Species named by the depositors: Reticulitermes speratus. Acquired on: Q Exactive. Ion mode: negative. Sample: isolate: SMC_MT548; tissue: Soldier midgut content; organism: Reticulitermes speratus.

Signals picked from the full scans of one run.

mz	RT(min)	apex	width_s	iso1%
452.8488	24.95	1.6e4	49	-
480.8508	24.95	1.4e4	37	-
422.8486	24.95	1.3e4	70	-
518.2349	24.98	2.2e4	15	-
505.8009	25.01	1.7e4	40	-
657.2555	25.04	1.3e4	25	-
542.8220	25.07	1.3e4	35	-
339.0691	25.10	1.3e4	46	-
327.2901	25.12	2.5e4	13	-
356.9219	25.12	1.8e4	47	-
392.8688	25.15	1.3e4	95	-
489.8274	25.18	1.7e4	178	-
343.8933	25.18	1.7e4	53	-
266.9681	25.18	1.4e4	46	-
402.9382	25.18	1.3e4	19	-
252.9159	25.18	1.3e4	53	-
527.8256	25.23	1.3e4	11	-
262.9113	25.26	1.9e4	53	-
395.8638	25.26	1.5e4	30	-
322.9871	25.32	1.6e4	33	-
468.8952	25.32	1.5e4	157	-
414.9113	25.32	1.4e4	33	-
380.8995	25.34	1.5e4	51	-
469.8666	25.34	1.3e4	10	-
400.8360	25.34	1.3e4	24	-
427.8565	25.37	1.6e4	110	-
355.2847	25.37	1.4e4	9	-
457.1189	25.37	1.3e4	59	-
296.9474	25.39	1.4e4	55	-
440.7909	25.42	1.8e4	65	-
348.8694	25.42	1.3e4	138	-
305.9171	25.44	1.6e4	41	-
257.9128	25.44	1.3e4	108	-
313.2380	25.44	1.3e4	81	-
292.9866	25.47	1.3e4	127	-
450.8664	25.47	1.3e4	20	-
475.8107	25.50	1.6e4	130	-
614.8270	25.50	1.5e4	59	-
306.9185	25.50	1.3e4	154	-
296.9973	25.53	2.0e4	12	-
453.8205	25.57	1.4e4	22	-
660.7079	25.60	1.9e4	35	-
384.8624	25.60	1.7e4	77	-
246.9648	25.60	1.4e4	168	-
295.0430	25.63	2.0e4	7	-
657.2557	25.65	1.3e4	37	-
470.1962	25.68	1.5e4	16	-
511.7919	25.68	1.3e4	20	-
495.2199	25.71	2.8e4	10	-
309.8563	25.71	2.7e4	22	-
500.7830	25.71	1.6e4	29	-
237.9297	25.71	1.4e4	27	-
283.2639	25.71	1.3e4	13	-
236.9288	25.74	1.8e4	44	-
325.8531	25.77	1.6e4	89	-
761.5040	25.80	3.1e4	9	-
568.4762	25.80	2.3e4	9	-
257.9592	25.80	1.8e4	51	-
379.9353	25.84	2.5e4	61	-
227.8937	25.90	1.9e4	11	-
241.9459	25.90	1.8e4	44	-
342.8242	25.90	1.3e4	36	-
585.8201	25.90	1.2e4	10	-
375.8432	25.93	1.5e4	55	-
412.8515	25.93	1.3e4	29	-
480.8513	25.97	1.2e4	35	-
374.8950	26.00	1.7e4	23	-
430.8850	26.00	1.4e4	35	-
607.2456	26.05	1.8e4	23	-
384.0539	26.08	1.9e4	51	-
350.8576	26.08	1.9e4	13	-
500.7837	26.08	1.3e4	9	-
343.0446	26.08	1.3e4	53	-
495.8434	26.15	1.3e4	20	-
550.7979	26.15	1.2e4	7	-
453.8819	26.18	1.3e4	34	-
428.8379	26.18	1.3e4	38	-
487.8101	26.21	1.4e4	130	-
450.8670	26.21	1.3e4	27	-
434.8920	26.23	1.6e4	66	-
357.0605	26.23	1.4e4	20	-
440.9106	26.23	1.3e4	49	-
344.9784	26.23	1.3e4	25	-
361.9703	26.23	1.3e4	60	-
236.9290	26.29	2.0e4	59	-
576.4236	26.32	3.1e4	10	-
257.9539	26.32	2.9e4	17	-
395.8638	26.35	1.5e4	15	-
323.0281	26.38	1.3e4	42	-
340.9161	26.43	1.2e4	128	-
563.1267	26.46	1.5e4	32	-
451.2904	26.46	1.5e4	58	-
434.1640	26.46	1.3e4	108	-
660.7086	26.49	2.3e4	28	-
520.2149	26.49	1.5e4	42	-
371.0037	26.49	1.4e4	70	-
480.8513	26.49	1.2e4	25	-
592.8355	26.52	1.5e4	73	-
270.9002	26.54	3.1e4	319	-
550.7968	26.54	1.9e4	39	-
